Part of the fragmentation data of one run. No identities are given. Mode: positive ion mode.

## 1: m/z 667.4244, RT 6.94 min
over 30%:
607.3917, 551.3291, 608.3939, 495.2700
5 to 30%:
552.3352, 496.2713, 609.4077, 439.1977, 629.3727, 553.3358, 497.2806, 440.2055
up to 5%:
327.0829, 665.5553, 383.1337, 606.4069, 151.1172, 223.0657

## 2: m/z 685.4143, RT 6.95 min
over 30%:
625.3823, 626.3860, 569.3203
5 to 30%:
513.2574, 570.3229, 514.2607, 457.1923, 627.3880, 401.1319
up to 5%:
647.3637, 571.3263, 345.0679, 458.1981

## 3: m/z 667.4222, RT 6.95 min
over 30%:
607.3931, 551.3301, 608.3980
5 to 30%:
495.2682, 552.3359, 609.4025, 439.2060, 496.2793, 440.2074, 383.1376
up to 5%:
327.0740, 569.3112, 253.2555, 555.3541, 625.3644, 662.8690, 287.9703, 124.0780

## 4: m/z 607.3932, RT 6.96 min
over 30%:
607.3962, 495.2629, 551.3266, 193.0134, 310.3120, 496.2690, 552.3359, 439.2080
5 to 30%:
310.3418, 549.5234, 323.3038, 531.5351, 324.2857, 495.3213, 328.3380, 309.3230, 247.1685, 327.3327

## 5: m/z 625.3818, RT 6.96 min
over 30%:
622.0288, 623.0332
5 to 30%:
625.3806, 513.2567, 569.3170
up to 5%:
540.0059, 558.0196

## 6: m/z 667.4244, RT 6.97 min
over 30%:
607.3895, 608.3947, 551.3300, 495.2662
5 to 30%:
439.2012, 552.3297, 629.3773, 496.2654, 609.4120, 327.0800, 383.1444
up to 5%:
630.3785, 440.2086, 608.4593, 328.0849, 625.3851, 235.2454, 580.8078

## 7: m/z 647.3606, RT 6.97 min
over 30%:
647.3616
5 to 30%:
337.1044
up to 5%:
627.3883, 338.1101, 587.2858, 269.0306, 644.3098, 601.5768, 287.1415, 571.3123, 571.5432, 264.2688, 591.2272, 120.9042, 466.2607, 528.2666, 621.4030, 628.3849

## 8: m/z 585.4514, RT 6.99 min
over 30%:
585.4548
5 to 30%:
165.1227, 411.3591, 163.1133, 227.0273, 225.0102, 558.0052, 357.2771, 563.9394, 195.0016, 475.0702, 487.9828, 271.2326, 401.2271, 529.4294, 565.5261, 567.4595, 300.3040

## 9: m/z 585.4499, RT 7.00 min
over 30%:
585.4506
5 to 30%:
583.5656, 558.0091, 310.3065, 309.3320, 237.0134, 176.9836, 568.4084, 333.0817, 563.5403, 225.0402, 187.1282, 325.2937, 271.1294, 320.9109, 539.9943, 379.0209, 442.3411

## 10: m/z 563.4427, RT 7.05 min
over 30%:
177.0537, 233.1157, 213.0745, 563.4507, 269.1353
5 to 30%:
178.0540, 195.0617, 560.4579, 149.0583, 205.1200, 521.3997, 310.3131, 504.4214, 561.3988
up to 5%:
155.1763, 270.1339, 191.1011, 561.4388

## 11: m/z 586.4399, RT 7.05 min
over 30%:
586.4380, 530.3759, 474.3132
5 to 30%:
475.3157, 531.3829, 418.2543, 362.1821, 563.5474, 308.3000, 528.4257
up to 5%:
476.3143, 176.0157, 474.2556, 113.0318, 163.1124, 427.3599, 309.3206, 478.2883

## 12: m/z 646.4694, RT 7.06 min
over 30%:
586.4351, 530.3721, 587.4449
5 to 30%:
474.3127, 418.2527, 588.4481, 362.1914, 475.3119, 148.0540, 306.1418, 531.3748, 233.1806, 578.4913, 530.9286, 586.5111, 608.4208, 141.1226, 643.9691

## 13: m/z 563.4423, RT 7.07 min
over 30%:
177.0540, 233.1174, 269.1384, 563.4401, 213.0748
5 to 30%:
195.0641, 234.1210, 270.1430, 205.1211, 521.4243, 178.0539, 149.0579, 503.4074, 253.2865
up to 5%:
561.4016, 214.0801, 169.1907, 127.1451

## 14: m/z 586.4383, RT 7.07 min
over 30%:
586.4368, 474.3122, 530.3790
5 to 30%:
475.3164, 531.3865, 308.2952, 418.2551, 362.1937, 532.3861, 324.2055, 583.5609
up to 5%:
306.1259, 300.2504, 281.2845, 367.1661, 419.2784, 475.1852, 317.2989

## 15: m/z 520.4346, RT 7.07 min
over 30%:
177.0529, 520.4369, 269.1386, 213.0758
5 to 30%:
253.2881, 233.1193, 195.0679, 403.2422, 214.0782, 459.3124, 504.4273, 178.0605, 489.8140, 163.1065, 113.1333, 504.4906, 251.1195, 192.1059

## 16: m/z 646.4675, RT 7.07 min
over 30%:
586.4381, 587.4454, 474.3127, 530.3771
5 to 30%:
608.4188, 588.4504, 587.3139, 531.3759, 475.3271, 588.4070
up to 5%:
418.2586, 474.3764, 250.0587, 606.3954, 233.1537, 364.3283, 532.2531, 532.3846

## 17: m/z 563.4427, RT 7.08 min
over 30%:
177.0531, 269.1388, 213.0751, 233.1176, 563.4430
5 to 30%:
195.0665, 178.0557, 205.1228, 253.2880, 234.1189, 214.0789, 270.1427, 179.0589, 149.0551
up to 5%:
191.0984, 196.0666, 177.0212, 357.0970

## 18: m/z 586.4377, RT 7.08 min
over 30%:
586.4399, 530.3745, 474.3137
5 to 30%:
475.3171, 531.3798, 418.2542, 362.1883, 563.5375, 250.0639, 583.5641, 306.1257, 532.3907, 476.3357
up to 5%:
342.2199, 584.5572, 307.1240, 311.3218, 545.0027

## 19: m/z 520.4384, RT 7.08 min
over 30%:
177.0535, 520.4354
5 to 30%:
213.0755, 195.0639, 149.0569, 269.1392, 403.2386, 233.1165, 214.0774, 178.0574, 234.1188, 205.1193, 169.1945, 191.1003, 177.0194, 270.1504, 391.3084
up to 5%:
107.0461

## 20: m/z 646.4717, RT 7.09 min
over 30%:
586.4394, 530.3766, 587.4408
5 to 30%:
474.3133, 531.3846, 475.3207, 418.2501, 608.4158, 588.4467, 418.2827, 362.1763, 133.9731
up to 5%:
609.4166, 643.3644, 337.1010, 549.3529, 525.2025, 268.1469

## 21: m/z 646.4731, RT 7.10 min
over 30%:
586.4389, 530.3768, 587.4431, 474.3148
5 to 30%:
531.3800, 418.2512, 608.4186, 475.3244, 588.4525, 476.2455, 259.1690
up to 5%:
362.1618, 617.8741, 643.3716, 588.3207, 337.0910, 174.0374, 457.3278

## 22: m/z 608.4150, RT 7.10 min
over 30%:
608.4174
5 to 30%:
585.5227, 355.0730, 591.5688, 283.2915, 324.2870, 563.5564, 311.3154, 327.3382, 341.3188, 324.2689, 605.5114, 549.0970, 586.5425, 344.1096, 426.2037, 283.3376, 285.0144

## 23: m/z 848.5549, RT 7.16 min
over 30%:
848.5546, 305.1375
5 to 30%:
323.1488, 307.0587, 657.2181, 306.1388, 770.3480, 659.2102, 240.9625, 193.0127, 424.9927, 769.3446, 793.4879, 769.4619, 211.0220, 547.3958, 607.3141, 386.0841

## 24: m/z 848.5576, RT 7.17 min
over 30%:
848.5560, 305.1390, 323.1489
5 to 30%:
425.0045, 279.0174, 771.3376, 491.1969, 324.1497, 658.2255, 770.3627, 306.1428, 309.0291, 793.5071, 769.3593, 545.0956, 240.9670, 657.2177, 193.0136

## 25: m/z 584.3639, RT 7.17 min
over 30%:
563.5522, 280.2665, 558.0228, 325.3093, 474.3176, 564.5646, 309.2890
5 to 30%:
581.4754, 309.3351, 327.3371, 527.4109, 282.2838, 343.3062, 541.0022, 275.1635, 401.1396, 504.0329, 278.0306

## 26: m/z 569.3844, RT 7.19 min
over 30%:
569.3870
5 to 30%:
394.1267, 396.7897, 501.0621, 227.0899, 257.0300, 522.0099, 212.9691
up to 5%:
321.1931, 396.1132, 536.4133, 307.0522, 518.2199, 506.2590, 282.2143, 309.0294, 389.2153, 444.9911

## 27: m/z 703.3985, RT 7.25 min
over 30%:
643.3735, 531.2515, 587.3089, 644.3744
5 to 30%:
532.2545, 588.3071, 701.4219, 533.2585, 665.3602, 419.1126, 421.2371, 417.3169, 640.5156, 309.2769, 188.0976, 198.1489, 304.1720, 357.0927

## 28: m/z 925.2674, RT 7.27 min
over 30%:
371.0988, 355.0689, 445.1175, 356.0696, 429.0876, 446.1171, 372.1049, 299.0589, 373.1019, 301.0591, 359.0317, 297.0790
5 to 30%:
430.0859, 223.0668, 285.0140, 431.0912, 360.0262, 447.1103

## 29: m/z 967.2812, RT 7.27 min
over 30%:
429.0887, 371.1009, 355.0649, 359.0317, 445.1214, 299.0614, 431.0883, 446.1205
5 to 30%:
239.0968, 285.0107, 356.0746, 357.0699, 447.1209, 372.1049, 430.0896, 223.0627, 297.0899, 373.0844

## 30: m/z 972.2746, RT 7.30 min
over 30%:
355.0708, 371.1018, 356.0718, 429.0883, 430.0901, 431.0868, 372.1025, 445.1208, 357.0684, 373.0987, 446.1211, 359.0271, 299.0631, 239.0963
5 to 30%:
447.1191, 285.0110, 358.0704, 360.0313

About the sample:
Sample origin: Homo sapiens
MS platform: maXis
Study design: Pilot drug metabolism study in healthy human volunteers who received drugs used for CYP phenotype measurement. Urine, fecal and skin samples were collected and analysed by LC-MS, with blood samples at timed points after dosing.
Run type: standard
Project: DrugMetabolism
